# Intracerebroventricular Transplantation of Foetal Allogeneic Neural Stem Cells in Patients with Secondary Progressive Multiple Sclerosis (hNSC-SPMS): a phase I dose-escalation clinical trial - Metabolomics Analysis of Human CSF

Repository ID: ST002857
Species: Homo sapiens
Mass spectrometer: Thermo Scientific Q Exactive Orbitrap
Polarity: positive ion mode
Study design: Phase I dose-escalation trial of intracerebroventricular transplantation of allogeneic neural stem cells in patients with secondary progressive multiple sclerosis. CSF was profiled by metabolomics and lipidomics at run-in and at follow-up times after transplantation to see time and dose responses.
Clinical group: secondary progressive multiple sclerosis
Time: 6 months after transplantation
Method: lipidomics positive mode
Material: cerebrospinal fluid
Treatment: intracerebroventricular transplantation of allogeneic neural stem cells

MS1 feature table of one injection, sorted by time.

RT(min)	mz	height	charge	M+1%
1.22	251.003	2.1e5	-	-
1.22	153.021	1.6e5	-	-
1.22	194.047	1.2e5	-	-
1.22	308.025	1.1e5	-	-
1.22	382.044	1.0e5	-	-
1.22	374.081	8.9e4	-	-
1.22	269.978	5.6e4	-	-
1.22	184.045	5.6e4	-	-
1.22	523.097	4.7e4	-	-
1.22	274.274	4.1e4	-	-
1.22	158.118	3.6e4	-	-
1.22	146.118	3.6e4	-	-
1.22	206.175	3.2e4	-	-
1.22	494.173	3.0e4	-	-
1.22	277.176	2.9e4	-	-
1.24	435.055	2.2e5	-	-
1.24	473.081	1.8e5	-	-
1.24	393.087	1.8e5	-	-
1.24	357.300	1.7e5	-	-
1.24	411.250	1.1e5	-	-
1.24	397.293	9.6e4	-	-
1.24	435.135	7.1e4	-	-
1.24	401.075	6.5e4	-	-
1.24	237.079	5.8e4	-	-
1.24	461.289	3.9e4	-	-
1.24	163.063	3.2e4	-	-
1.24	171.113	3.0e4	-	-
1.26	140.002	2.3e5	-	-
1.26	373.295	2.3e5	1	21
1.26	390.321	1.2e5	-	-
1.26	431.348	6.6e4	-	-
1.26	424.363	4.4e4	-	-
1.28	304.300	6.7e4	-	-
1.28	349.000	5.1e4	-	-
1.28	199.075	2.9e4	-	-
1.28	139.988	2.9e4	-	-
1.30	241.086	1.7e5	-	-
1.30	479.321	7.0e4	-	-
1.30	670.218	4.9e4	-	-
1.30	173.128	4.7e4	-	-
1.30	158.049	4.4e4	-	-
1.30	288.992	3.4e4	-	-
1.30	282.014	3.4e4	-	-
1.30	202.056	2.8e4	-	-
1.30	431.004	2.8e4	-	-
1.30	182.032	2.7e4	-	-
1.30	226.180	2.1e4	-	-
1.32	251.164	7.6e4	-	-
1.32	342.071	5.0e4	-	-
1.32	249.001	4.3e4	-	-
1.32	328.321	4.1e4	-	-
1.32	286.997	2.8e4	-	-
1.32	243.119	2.5e4	-	-
1.34	230.248	6.3e4	-	-
1.34	411.010	4.8e4	-	-
1.34	198.989	3.1e4	-	-
1.34	160.045	3.0e4	-	-
1.34	281.952	2.8e4	-	-
1.34	576.106	2.0e4	-	-
1.37	486.095	1.0e5	-	-
1.37	371.327	4.5e4	-	-
1.37	209.081	3.7e4	-	-
1.37	262.150	3.2e4	-	-
1.37	241.216	2.7e4	-	-
1.37	139.123	2.7e4	-	-
1.37	486.996	2.3e4	-	-
1.39	496.340	8.4e4	-	-
1.39	301.141	5.0e4	-	-
1.39	179.076	4.0e4	-	-
1.39	205.086	4.0e4	-	-
1.39	314.341	3.4e4	-	-
1.39	177.080	2.3e4	-	-
1.39	201.097	2.2e4	-	-
1.39	670.242	2.1e4	-	-
1.41	322.990	5.4e4	-	-
1.41	218.070	5.3e4	-	-
1.41	265.168	3.2e4	-	-
1.41	135.080	2.4e4	-	-
1.43	313.143	5.9e4	-	-
1.45	561.110	2.3e5	1	45
1.45	521.118	2.0e5	1	41
1.45	447.099	1.7e5	1	29
1.45	577.084	8.9e4	-	-
1.45	522.355	8.4e4	-	-
1.45	171.149	5.0e4	-	-
1.45	303.077	4.2e4	-	-
1.45	218.106	4.1e4	-	-
1.45	305.109	3.3e4	-	-
1.45	128.107	3.3e4	-	-
1.45	286.078	2.9e4	-	-
1.45	255.232	2.8e4	-	-
1.47	556.154	1.7e5	-	-
1.47	399.250	1.3e5	-	-
1.47	487.093	1.2e5	1	36
1.47	597.180	1.2e5	-	-
1.47	598.181	7.8e4	-	-
1.47	465.110	6.5e4	-	-
1.47	326.378	5.8e4	-	-
1.47	503.066	4.1e4	-	-
1.47	264.172	3.7e4	-	-
1.47	467.262	3.6e4	-	-
1.47	527.320	3.2e4	-	-
1.47	203.088	3.1e4	-	-
1.47	526.431	3.0e4	-	-
1.47	451.058	2.6e4	-	-
1.49	618.101	2.0e5	-	-
1.49	385.243	1.7e5	-	-
1.49	303.253	1.4e5	-	-
1.49	399.178	3.1e4	-	-
1.49	503.107	3.0e4	-	-
1.49	611.167	2.8e4	-	-
1.49	279.148	2.8e4	-	-
1.51	397.293	9.4e4	-	-
1.51	520.139	6.9e4	-	-
1.51	298.347	6.5e4	-	-
1.53	357.300	2.3e5	-	-
1.53	291.056	1.3e5	-	-
1.53	339.289	1.0e5	-	-
1.53	526.316	8.8e4	-	-
1.53	143.055	8.6e4	-	-
1.53	336.326	7.2e4	-	-
1.53	358.049	6.5e4	-	-
1.53	269.211	4.7e4	-	-
1.55	308.026	2.3e5	-	-
1.55	248.988	2.2e5	-	-
1.55	359.063	2.1e5	-	-
1.55	125.100	1.9e5	-	-
1.55	133.013	1.9e5	-	-
1.55	288.078	1.7e5	-	-
1.55	208.040	1.7e5	-	-
1.55	546.121	1.6e5	-	-
1.55	271.066	1.3e5	-	-
1.55	490.107	1.3e5	-	-
1.55	547.118	1.1e5	-	-
1.55	286.009	1.1e5	-	-
1.55	270.068	1.1e5	-	-
1.55	266.027	1.1e5	-	-
1.55	438.614	1.1e5	-	-
1.55	462.856	1.0e5	-	-
1.55	178.475	1.0e5	-	-
1.55	329.035	9.7e4	-	-
1.55	291.038	9.7e4	-	-
1.55	147.062	9.6e4	-	-
1.55	269.977	9.1e4	-	-
1.55	327.056	8.6e4	-	-
1.55	415.072	8.1e4	-	-
1.55	633.151	7.3e4	-	-
1.55	201.063	5.3e4	-	-
1.55	158.972	5.1e4	-	-
1.55	221.087	5.0e4	-	-
1.55	178.473	3.7e4	-	-
1.57	194.030	2.5e5	-	-
1.57	287.097	2.5e5	-	-
1.57	177.125	2.4e5	-	-
1.57	286.100	2.3e5	1	23
1.57	265.019	2.2e5	-	-
1.57	253.996	2.0e5	-	-
1.57	193.050	1.9e5	-	-
1.57	253.016	1.7e5	-	-
1.57	268.089	1.6e5	-	-
1.57	290.058	1.5e5	-	-
1.57	134.639	1.3e5	-	-
1.57	418.125	1.1e5	-	-
1.57	345.102	1.1e5	-	-
1.57	159.033	1.0e5	-	-
1.57	206.044	1.0e5	-	-
1.57	247.012	9.7e4	-	-
1.57	211.990	9.4e4	-	-
1.57	176.019	8.9e4	-	-
1.57	272.048	8.6e4	-	-
1.57	234.007	8.6e4	-	-
1.57	339.093	7.4e4	-	-
1.57	134.021	7.0e4	-	-
1.57	150.731	6.1e4	-	-
1.59	192.980	2.3e5	-	-
1.59	415.088	1.8e5	-	-
1.59	289.076	1.6e5	-	-
1.59	254.014	1.5e5	-	-
1.59	487.079	1.5e5	-	-
1.59	235.118	1.4e5	-	-
1.59	185.086	9.9e4	-	-
1.59	344.087	9.3e4	-	-
1.59	194.070	9.1e4	-	-
1.59	273.045	9.0e4	-	-
1.59	175.040	7.2e4	-	-
1.59	308.116	6.1e4	-	-
1.59	383.046	6.1e4	-	-
1.59	632.191	5.6e4	-	-
1.59	358.303	4.8e4	-	-
1.61	357.050	2.4e5	-	-
1.61	533.138	1.1e5	-	-
1.61	431.348	1.1e5	-	-
1.61	295.175	1.1e5	-	-
1.61	296.937	8.7e4	-	-
1.61	473.265	7.8e4	-	-
1.61	448.185	7.3e4	-	-
1.61	437.273	5.2e4	-	-
1.63	373.294	2.4e5	-	-
1.63	361.007	2.0e5	-	-
1.63	435.055	1.9e5	-	-
1.63	471.060	1.3e5	-	-
1.63	382.044	1.3e5	-	-
1.63	390.321	1.2e5	-	-
1.63	239.076	1.1e5	-	-
1.63	473.081	1.1e5	-	-
1.63	426.109	1.1e5	-	-
1.63	344.976	1.1e5	-	-
1.63	401.075	1.0e5	-	-
1.63	589.327	9.2e4	-	-
1.63	170.118	9.0e4	-	-
1.63	255.108	8.8e4	-	-
1.63	326.965	7.7e4	-	-
1.63	451.075	5.0e4	-	-
1.63	200.997	4.5e4	-	-
1.65	332.331	9.6e4	-	-
1.65	265.252	8.2e4	-	-
1.65	269.211	4.6e4	-	-
1.65	210.120	4.3e4	-	-
1.67	172.133	7.8e4	-	-
1.67	338.341	5.4e4	-	-
1.67	265.168	4.1e4	-	-
1.70	387.310	1.6e5	-	-
1.70	669.221	9.2e4	1	56
1.70	403.232	5.6e4	-	-
1.70	367.070	4.1e4	-	-
1.70	389.015	3.8e4	-	-
1.70	274.274	3.6e4	-	-
1.72	563.089	1.3e5	-	-
1.72	583.154	1.3e5	-	-
1.72	613.146	8.9e4	-	-
1.72	303.077	4.1e4	-	-
1.72	322.990	4.1e4	-	-
1.72	496.420	4.0e4	-	-
1.72	180.978	3.9e4	-	-
1.72	283.263	3.4e4	-	-
1.74	635.129	2.0e5	1	49
1.74	595.136	1.3e5	1	57
1.74	241.086	1.3e5	-	-
1.74	337.075	1.0e5	-	-
1.74	651.102	8.7e4	-	-
1.74	186.995	4.8e4	-	-
1.74	479.319	4.7e4	-	-
1.74	452.394	4.3e4	-	-
1.76	354.336	9.2e4	-	-
1.76	512.415	5.8e4	-	-
1.76	297.278	3.4e4	-	-
1.78	496.340	1.4e5	-	-
1.78	198.204	4.3e4	-	-
1.80	521.117	1.8e5	-	-
1.80	522.118	1.0e5	-	-
1.82	191.000	2.3e5	-	-
1.82	536.165	2.3e5	-	-
1.82	308.026	1.7e5	-	-
1.82	207.027	1.6e5	-	-
1.82	339.038	1.5e5	-	-
1.82	612.217	1.1e5	-	-
1.82	583.112	9.6e4	-	-
1.82	148.065	8.4e4	-	-
1.82	424.363	7.9e4	-	-
1.82	203.076	5.0e4	-	-
1.82	146.117	3.3e4	-	-
1.84	704.211	1.3e5	1	47
1.84	325.022	9.9e4	-	-
1.84	326.378	9.4e4	-	-
1.84	522.355	8.9e4	-	-
1.84	291.038	6.0e4	-	-
1.84	614.483	5.9e4	-	-
1.84	228.159	5.2e4	-	-
1.84	128.107	4.8e4	-	-
1.84	177.080	3.4e4	-	-
1.84	158.117	3.2e4	-	-
1.86	422.133	2.1e5	-	-
1.86	370.357	1.1e5	-	-
1.86	284.331	5.5e4	-	-
1.86	154.097	3.6e4	-	-
1.88	285.242	2.4e5	-	-
1.88	303.253	1.7e5	-	-
1.88	385.243	1.5e5	-	-
1.88	267.998	1.2e5	-	-
1.88	266.989	9.2e4	-	-
1.88	342.054	7.5e4	-	-
1.88	173.128	4.8e4	-	-
1.90	252.148	2.4e5	-	-
1.90	152.024	2.4e5	-	-
1.90	303.055	2.3e5	-	-
1.90	252.035	2.3e5	-	-
1.90	170.034	1.9e5	-	-
1.90	177.125	1.9e5	-	-
1.90	266.087	1.9e5	-	-
1.90	253.146	1.8e5	-	-
1.90	213.078	1.6e5	-	-
1.90	433.084	1.6e5	-	-
1.90	153.003	1.5e5	-	-
1.90	147.062	1.5e5	-	-
1.90	336.326	1.4e5	-	-
1.90	270.068	1.4e5	-	-
1.90	253.017	1.4e5	-	-
1.90	134.639	1.3e5	-	-
1.90	235.118	1.3e5	-	-
1.90	253.996	1.2e5	-	-
1.90	254.014	1.0e5	-	-
1.90	178.475	9.4e4	-	-
1.90	329.035	9.3e4	-	-
1.90	270.975	9.0e4	-	-
1.90	536.219	7.6e4	-	-
1.90	176.985	7.5e4	-	-
1.90	255.108	7.0e4	-	-
1.90	247.012	6.9e4	-	-
1.90	206.044	6.8e4	-	-
1.90	177.102	6.0e4	-	-
1.90	221.084	5.6e4	-	-
1.92	212.081	2.4e5	-	-
1.92	444.380	2.3e5	-	-
1.92	171.014	2.2e5	-	-
1.92	133.013	2.2e5	-	-
1.92	230.998	2.1e5	-	-
1.92	230.981	1.8e5	-	-
1.92	212.085	1.8e5	-	-
1.92	345.068	1.6e5	-	-
1.92	248.987	1.5e5	-	-
1.92	181.071	1.4e5	-	-
1.92	239.076	1.3e5	-	-
1.92	445.381	1.2e5	-	-
1.92	153.021	1.2e5	-	-
1.92	208.040	1.2e5	-	-
1.92	193.050	1.1e5	-	-
1.92	194.047	1.1e5	-	-
1.92	482.405	1.0e5	-	-
1.92	194.030	1.0e5	-	-
1.92	289.076	9.7e4	-	-
1.92	438.614	8.2e4	-	-
1.92	545.080	7.6e4	-	-
1.92	345.101	6.7e4	-	-
1.92	195.068	6.3e4	-	-
1.94	352.320	1.4e5	-	-
1.94	522.204	1.2e5	-	-
1.94	438.379	9.7e4	-	-
1.94	296.942	8.9e4	-	-
1.94	195.123	7.8e4	-	-
1.94	282.279	5.6e4	-	-
1.96	745.218	1.8e5	-	-
1.96	324.986	1.6e5	-	-
1.96	709.148	1.6e5	1	70
1.96	192.980	1.4e5	-	-
1.96	250.178	7.8e4	-	-
1.96	408.309	7.7e4	-	-
1.96	579.071	6.2e4	-	-
1.98	561.097	2.4e5	1	42
1.98	523.069	2.3e5	-	-
1.98	401.076	2.0e5	-	-
1.98	433.047	1.9e5	-	-
1.98	449.096	1.9e5	-	-
1.98	606.179	1.7e5	-	-
1.98	382.044	1.7e5	-	-
1.98	488.166	1.3e5	-	-
1.98	374.079	1.1e5	-	-
1.98	361.007	1.0e5	-	-
1.98	435.135	8.0e4	-	-
1.98	567.102	6.9e4	-	-
1.98	244.191	6.7e4	-	-
1.98	423.214	5.5e4	-	-
2.00	238.078	1.9e5	-	-
2.00	471.060	1.5e5	-	-
2.00	491.125	1.1e5	-	-
2.00	476.094	9.0e4	-	-
2.00	285.298	7.3e4	-	-
2.00	332.119	5.4e4	-	-
2.00	269.211	4.6e4	-	-
2.02	466.105	1.6e5	-	-
2.02	589.327	1.4e5	-	-
2.02	531.274	7.2e4	-	-
2.04	655.132	2.0e5	-	-
2.04	643.211	2.0e5	1	63
2.06	310.310	1.5e5	-	-
2.06	595.137	1.2e5	-	-
2.06	496.420	8.1e4	-	-
2.06	452.394	7.9e4	-	-
2.06	167.048	5.4e4	-	-
2.06	183.061	5.2e4	-	-
2.08	563.090	1.7e5	1	54
2.08	354.285	1.0e5	-	-
2.08	265.167	5.6e4	-	-
2.08	420.331	5.2e4	-	-
2.08	262.981	4.0e4	-	-
2.08	200.023	2.7e4	-	-
2.11	387.310	1.8e5	-	-
2.11	408.117	8.1e4	-	-
2.11	542.103	5.6e4	-	-
2.11	166.051	5.2e4	-	-
2.13	724.409	2.0e5	-	-
2.13	819.236	1.5e5	-	-
2.13	659.287	1.5e5	-	-
2.15	612.217	1.7e5	-	-
2.15	573.147	1.6e5	1	42
2.15	778.209	1.6e5	1	73
2.15	597.115	9.5e4	-	-
2.15	266.989	7.1e4	-	-
2.15	372.297	6.2e4	-	-
2.15	158.972	5.6e4	-	-
2.15	467.262	4.7e4	-	-
